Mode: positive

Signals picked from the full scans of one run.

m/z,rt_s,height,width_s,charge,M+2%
506.443,932,2.6e1,6,-,-
661.591,932,2.6e1,5,-,-
580.527,933,7.5e1,4,-,-
182.958,933,4.9e1,3,-,-
165.993,933,3.0e1,5,-,-
688.623,933,2.7e1,5,-,-
633.568,933,2.3e1,5,-,-
675.598,933,2.1e1,4,-,-
507.439,933,1.7e1,4,-,-
550.491,933,7.9e1,23,-,-
536.479,933,6.5e1,11,-,-
624.596,933,5.0e1,6,-,-
526.492,933,4.9e1,6,-,-
630.547,933,3.9e1,10,-,-
581.545,933,2.9e1,3,-,-
651.607,933,2.6e1,6,-,-
141.980,934,9.0e1,6,-,-
634.583,934,5.6e1,3,-,-
606.541,934,5.4e1,5,-,-
558.450,934,2.5e1,5,-,-
138.977,934,2.3e1,4,-,-
677.620,934,1.7e1,6,-,-
102.130,934,1.5e1,4,-,-
593.230,934,5.6e1,3,-,-
602.519,934,5.0e1,21,-,-
512.482,934,4.6e1,7,-,-
610.579,934,4.5e1,5,-,-
616.534,934,4.3e1,11,-,-
520.439,934,2.9e1,4,-,-
549.479,934,2.6e1,3,-,-
523.462,934,2.6e1,2,-,-
673.581,934,1.9e1,7,-,-
524.483,935,6.2e1,27,-,-
553.518,935,3.9e1,8,-,-
642.540,935,2.9e1,5,-,-
245.875,935,2.8e1,5,-,-
215.118,935,2.3e1,7,-,-
629.537,935,2.0e1,4,-,-
588.506,935,4.6e1,6,-,-
635.574,935,3.2e1,4,-,-
692.642,935,2.8e1,7,-,-
555.536,935,2.4e1,8,-,-
680.654,935,2.1e1,7,-,-
467.255,935,2.0e1,5,-,-
136.024,935,1.8e1,4,-,-
616.364,936,4.5e1,3,-,-
614.506,936,3.8e1,15,-,-
498.467,936,3.0e1,9,-,-
602.365,936,2.1e1,3,-,-
732.670,936,1.6e1,5,-,-
576.501,936,7.9e1,31,-,-
538.497,936,6.7e1,9,-,-
618.550,936,5.8e1,2,-,-
383.252,936,5.7e1,4,-,-
633.371,936,5.5e1,2,-,-
541.510,936,3.1e1,7,-,-
313.256,936,2.5e1,4,-,-
612.583,936,2.5e1,5,-,-
526.500,937,4.8e1,5,-,-
560.482,937,4.1e1,6,-,-
551.506,937,3.8e1,2,-,-
678.629,937,3.7e1,9,-,-
537.485,937,3.3e1,9,-,-
690.637,937,3.1e1,8,-,-
714.631,937,2.3e1,10,-,-
534.458,937,5.2e1,8,-,-
593.537,937,4.8e1,11,-,-
650.610,937,4.5e1,18,-,-
664.622,937,4.3e1,9,-,-
615.350,937,3.6e1,4,-,-
692.654,937,2.2e1,4,-,-
184.983,938,9.0e1,15,-,-
141.984,938,6.6e1,7,-,-
337.260,938,4.8e1,15,-,-
581.551,938,3.7e1,3,-,-
605.536,938,3.4e1,16,-,-
675.591,938,2.4e1,3,-,-
707.623,938,1.7e1,6,-,-
471.221,938,8.4e1,23,-,-
567.517,938,4.7e1,4,-,-
575.483,938,3.7e1,11,-,-
658.578,938,3.7e1,12,-,-
494.433,938,3.0e1,5,-,-
572.467,938,2.6e1,4,-,-
706.662,938,2.5e1,3,-,-
592.536,939,8.7e1,5,-,-
550.493,939,8.0e1,26,-,-
554.519,939,6.9e1,14,-,-
186.977,939,4.3e1,19,-,-
674.618,939,3.3e1,9,-,-
647.585,939,3.0e1,6,-,-
684.588,939,2.2e1,11,-,-
486.230,939,2.2e1,4,-,-
562.494,939,6.7e1,8,1,-
604.537,939,6.6e1,14,-,-
634.577,939,6.0e1,4,-,-
568.533,939,5.6e1,7,-,-
508.450,939,4.3e1,5,-,-
609.563,939,4.1e1,5,-,-
510.460,940,5.5e1,13,-,-
600.495,940,3.1e1,5,-,-
493.196,940,1.9e1,5,-,-
606.542,940,7.3e1,4,-,-
406.308,940,4.8e1,9,-,-
602.524,940,4.6e1,3,-,-
933.547,940,4.2e1,6,-,-
652.610,940,3.7e1,6,-,-
549.370,940,3.2e1,4,-,-
675.606,940,2.4e1,4,-,-
484.444,940,2.4e1,4,-,-
598.470,940,2.3e1,3,-,-
705.644,940,2.1e1,6,-,-
730.667,940,1.8e1,3,-,-
338.325,941,7.0e1,6,-,-
660.589,941,5.1e1,10,-,-
586.484,941,3.6e1,5,-,-
628.522,941,3.0e1,6,-,-
555.526,941,2.8e1,3,-,-
427.283,941,2.5e1,3,-,-
558.465,941,2.5e1,8,-,-
679.629,941,2.1e1,8,-,-
720.672,941,2.0e1,4,-,-
564.510,941,8.7e1,25,-,-
538.491,941,6.9e1,4,-,-
144.983,941,5.6e1,7,-,-
595.547,941,3.8e1,4,-,-
665.620,941,2.5e1,4,-,-
165.989,941,2.3e1,7,-,-
629.526,941,2.1e1,4,-,-
716.622,942,3.2e1,4,-,-
535.469,942,2.9e1,12,-,-
677.622,942,2.8e1,7,-,-
642.540,942,2.8e1,3,-,-
556.529,942,2.7e1,5,-,-
101.510,942,2.4e1,14,-,-
142.991,942,2.3e1,7,-,-
138.986,942,1.8e1,7,-,-
934.603,942,1.5e1,3,-,-
182.960,942,4.8e1,16,-,-
548.476,942,4.7e1,4,-,-
567.524,942,4.4e1,8,-,-
508.458,942,4.0e1,7,-,-
551.494,942,3.8e1,3,-,-
223.987,942,2.9e1,5,-,-
497.472,942,1.7e1,4,-,-
590.528,943,7.1e1,6,-,-
540.513,943,6.0e1,6,-,-
602.516,943,5.5e1,4,-,-
662.608,943,4.9e1,21,-,-
565.515,943,4.3e1,10,-,-
600.505,943,4.0e1,7,-,-
145.959,943,3.5e1,5,-,-
688.623,943,3.0e1,3,-,-
532.448,943,2.7e1,5,-,-
472.213,943,2.4e1,5,-,-
486.243,943,1.6e1,4,-,-
932.543,943,6.8e1,6,-,-
634.580,943,5.9e1,5,-,-
635.582,943,4.3e1,8,-,-
512.484,943,4.1e1,11,-,-
589.502,943,3.5e1,9,-,-
617.544,943,3.4e1,7,-,-
504.411,943,2.3e1,7,-,-
670.579,943,2.3e1,4,-,-
518.438,943,2.0e1,6,-,-
100.964,943,1.7e1,6,-,-
507.444,943,1.6e1,6,-,-
865.413,943,1.5e1,6,-,-
141.981,944,7.5e1,7,-,-
538.499,944,7.4e1,5,-,-
632.559,944,6.8e1,22,-,-
672.590,944,3.9e1,9,-,-
146.983,944,3.3e1,11,-,-
427.285,944,3.0e1,3,-,-
637.589,944,3.0e1,4,-,-
561.473,944,2.7e1,4,-,-
528.503,944,2.5e1,3,-,-
338.320,944,5.1e1,4,-,-
140.997,944,4.9e1,12,-,-
614.521,944,3.6e1,8,-,-
245.870,944,2.0e1,4,-,-
732.667,944,2.0e1,4,-,-
554.528,945,6.9e1,4,-,-
621.572,945,4.8e1,4,-,-
623.580,945,3.4e1,8,-,-
586.495,945,3.1e1,5,-,-
284.892,945,2.2e1,5,-,-
596.561,945,6.1e1,9,-,-
565.506,945,4.3e1,4,-,-
621.388,945,2.3e1,3,-,-
165.991,945,2.2e1,3,-,-
742.642,945,1.9e1,7,-,-
582.542,946,5.6e1,8,-,-
665.616,946,3.0e1,6,-,-
765.415,946,2.6e1,6,-,-
667.634,946,2.3e1,4,-,-
740.634,946,1.7e1,5,-,-
975.473,946,4.7e1,4,-,-
575.485,946,3.8e1,5,-,-
656.551,946,3.7e1,8,-,-
413.250,946,3.3e1,4,-,-
484.446,946,2.8e1,4,-,-
354.176,947,8.3e1,3,-,-
590.521,947,7.6e1,6,-,-
568.535,947,6.5e1,7,-,-
522.461,947,5.1e1,5,-,-
662.598,947,4.8e1,5,-,-
496.453,947,3.7e1,16,-,-
223.982,947,3.3e1,13,-,-
940.516,947,2.1e1,3,-,-
861.400,947,2.0e1,6,-,-
454.413,947,1.9e1,4,-,-
701.618,947,1.6e1,3,-,-
517.099,947,1.5e1,4,-,-
471.214,947,8.2e1,4,-,-
576.510,947,7.4e1,6,-,-
562.490,947,5.9e1,6,-,-
574.490,947,5.5e1,19,-,-
534.455,947,4.8e1,9,-,-
642.552,947,4.6e1,7,-,-
146.985,947,3.6e1,9,-,-
555.526,947,3.4e1,3,-,-
679.627,947,2.4e1,7,-,-
659.588,947,2.4e1,11,-,-
730.662,947,2.2e1,5,-,-
492.431,947,2.1e1,4,-,-
470.431,947,1.8e1,6,-,-
103.964,947,1.6e1,4,-,-
600.521,948,4.7e1,6,-,-
693.642,948,2.4e1,3,-,-
728.648,948,1.7e1,5,-,-
630.548,948,5.8e1,11,-,-
537.479,948,3.3e1,5,-,-
643.546,948,2.6e1,10,-,-
554.520,949,7.4e1,7,-,-
609.566,949,4.4e1,4,-,-
684.590,949,2.6e1,3,-,-
552.508,949,8.9e1,31,-,-
566.518,949,8.9e1,7,-,-
143.964,949,6.0e1,5,-,-
539.500,949,3.3e1,8,-,-
654.539,949,2.9e1,5,-,-
536.483,950,6.9e1,16,-,-
618.551,950,6.8e1,8,-,-
624.579,950,6.1e1,5,-,-
560.478,950,4.4e1,12,-,-
649.585,950,3.7e1,4,-,-
575.489,950,3.3e1,29,-,-
640.538,950,2.5e1,7,-,-
571.440,950,1.8e1,3,-,-
562.495,950,6.6e1,14,-,-
676.625,950,5.3e1,13,-,-
664.621,950,5.1e1,10,-,-
619.547,950,4.6e1,17,-,-
581.543,950,4.3e1,7,-,-
702.628,950,2.8e1,14,-,-
720.682,950,2.3e1,5,-,-
273.154,950,1.6e1,2,-,-
576.504,951,7.5e1,8,-,-
636.590,951,6.4e1,31,1,-
596.551,951,6.3e1,4,-,-
628.538,951,3.9e1,8,-,-
688.615,951,3.5e1,6,-,-
436.329,951,2.3e1,3,-,-
718.668,951,2.3e1,4,-,-
657.555,951,2.1e1,3,-,-
616.533,951,5.3e1,10,-,-
551.496,951,3.9e1,5,-,-
670.564,951,3.1e1,3,-,-
715.122,951,2.8e1,6,-,-
651.603,951,2.7e1,4,-,-
714.639,951,2.6e1,4,-,-
620.556,952,6.8e1,5,-,-
524.479,952,5.5e1,5,-,-
485.313,952,5.3e1,9,-,-
338.332,952,3.5e1,4,-,-
427.284,952,2.2e1,4,-,-
455.252,952,2.0e1,3,-,-
512.478,952,4.6e1,29,-,-
567.530,952,4.3e1,9,-,-
413.244,952,3.3e1,4,-,-
482.436,952,3.1e1,7,-,-
633.361,952,2.8e1,4,-,-
215.119,952,1.9e1,9,-,-
721.530,952,1.8e1,5,-,-
592.539,953,8.3e1,4,-,-
648.597,953,6.8e1,11,-,-
644.562,953,5.4e1,10,-,-
621.561,953,5.1e1,8,-,-
652.618,953,5.0e1,5,-,-
609.564,953,4.6e1,10,-,-
600.371,953,4.5e1,3,-,-
607.552,953,4.5e1,22,-,-
569.539,953,3.9e1,7,-,-
663.592,953,2.8e1,3,-,-
706.648,953,2.8e1,6,-,-
616.366,953,2.2e1,3,-,-
634.379,953,1.6e1,4,-,-
814.449,953,8.9e1,3,1,-
704.640,953,4.1e1,8,-,-
442.287,953,2.8e1,7,-,-
700.609,953,2.5e1,5,-,-
656.558,953,2.5e1,2,-,-
457.294,953,1.7e1,6,-,-
510.466,954,5.5e1,15,-,-
397.268,954,4.9e1,4,1,-
603.521,954,4.5e1,7,-,-
565.503,954,4.5e1,5,-,-
690.630,954,4.1e1,7,-,-
520.452,954,3.9e1,4,-,-
617.538,954,3.5e1,5,-,-
583.383,954,3.0e1,3,-,-
338.323,954,2.7e1,6,-,-
705.663,954,1.7e1,6,-,-
738.415,954,6.0e1,4,-,-
662.609,954,5.8e1,8,-,-
623.574,954,3.7e1,7,-,-
525.480,954,3.2e1,8,-,-
733.654,954,2.1e1,6,-,-
608.558,955,7.1e1,5,-,-
522.461,955,4.9e1,6,-,-
621.571,955,4.0e1,7,-,-
563.496,955,3.5e1,7,-,-
938.499,955,3.4e1,7,-,-
535.469,955,3.1e1,8,-,-
611.424,955,3.0e1,6,-,-
514.495,955,2.5e1,5,-,-
615.518,955,2.5e1,6,-,-
653.520,955,1.7e1,4,-,-
140.996,955,4.3e1,19,-,-
633.572,955,3.5e1,6,-,-
689.599,955,2.8e1,5,-,-
528.512,955,2.5e1,5,-,-
523.472,955,2.4e1,6,-,-
521.451,955,2.1e1,4,-,-
634.575,956,7.2e1,6,-,-
577.507,956,4.5e1,28,-,-
672.588,956,4.1e1,4,-,-
556.535,956,3.7e1,6,1,-
694.658,956,2.6e1,3,-,-
518.430,956,2.5e1,9,-,-
730.654,956,2.2e1,6,-,-
748.693,956,1.8e1,4,-,-
610.571,956,6.3e1,3,-,-
649.589,956,3.4e1,5,-,-
223.979,956,3.0e1,3,-,-
670.579,956,3.0e1,6,-,-
549.466,956,3.0e1,8,-,-
698.596,956,2.2e1,5,-,-
493.195,956,1.7e1,3,-,-
606.547,957,8.5e1,10,-,-
441.287,957,8.2e1,12,-,-
588.505,957,6.1e1,7,-,-
602.523,957,5.8e1,4,-,-
508.455,957,4.2e1,5,-,-
520.442,957,3.2e1,3,-,-
535.452,957,2.9e1,5,-,-
496.458,957,2.8e1,3,-,-
689.620,957,2.6e1,4,-,-
484.465,957,2.2e1,5,-,-
547.460,957,2.1e1,9,-,-
139.988,957,7.0e1,5,-,-
534.463,957,4.6e1,18,-,-
664.626,957,4.6e1,4,-,-
626.490,957,3.2e1,5,-,-
684.597,957,2.3e1,4,-,-
500.462,957,1.7e1,7,-,-
538.493,958,7.4e1,17,-,-
554.523,958,7.3e1,5,-,-
536.481,958,6.5e1,11,-,-
144.981,958,5.3e1,9,-,-
658.574,958,4.6e1,13,-,-
182.959,958,3.0e1,11,-,-
561.463,958,2.6e1,7,-,-
744.662,958,2.0e1,4,-,-
581.530,958,4.6e1,3,-,-
512.489,958,3.9e1,5,-,-
619.395,958,2.8e1,3,-,-
100.013,958,2.0e1,5,-,-
569.341,958,1.9e1,5,-,-
101.511,958,1.5e1,8,-,-
592.539,959,9.3e1,9,-,-
591.520,959,4.7e1,12,-,-
316.189,959,1.9e1,3,-,-
608.569,959,7.8e1,4,-,-
661.598,959,3.6e1,7,-,-
647.576,959,3.5e1,7,-,-
661.379,959,3.3e1,6,-,-
700.598,959,3.0e1,6,-,-
146.980,959,2.6e1,8,-,-
145.956,959,1.9e1,3,-,-
250.169,960,7.7e1,5,-,-
615.354,960,6.5e1,3,-,-
633.366,960,6.3e1,4,-,-
616.369,960,5.8e1,2,-,-
602.511,960,5.5e1,4,-,-
397.276,960,4.5e1,4,-,-
645.552,960,3.5e1,4,-,-
537.483,960,3.0e1,4,-,-
686.602,960,2.8e1,10,-,-
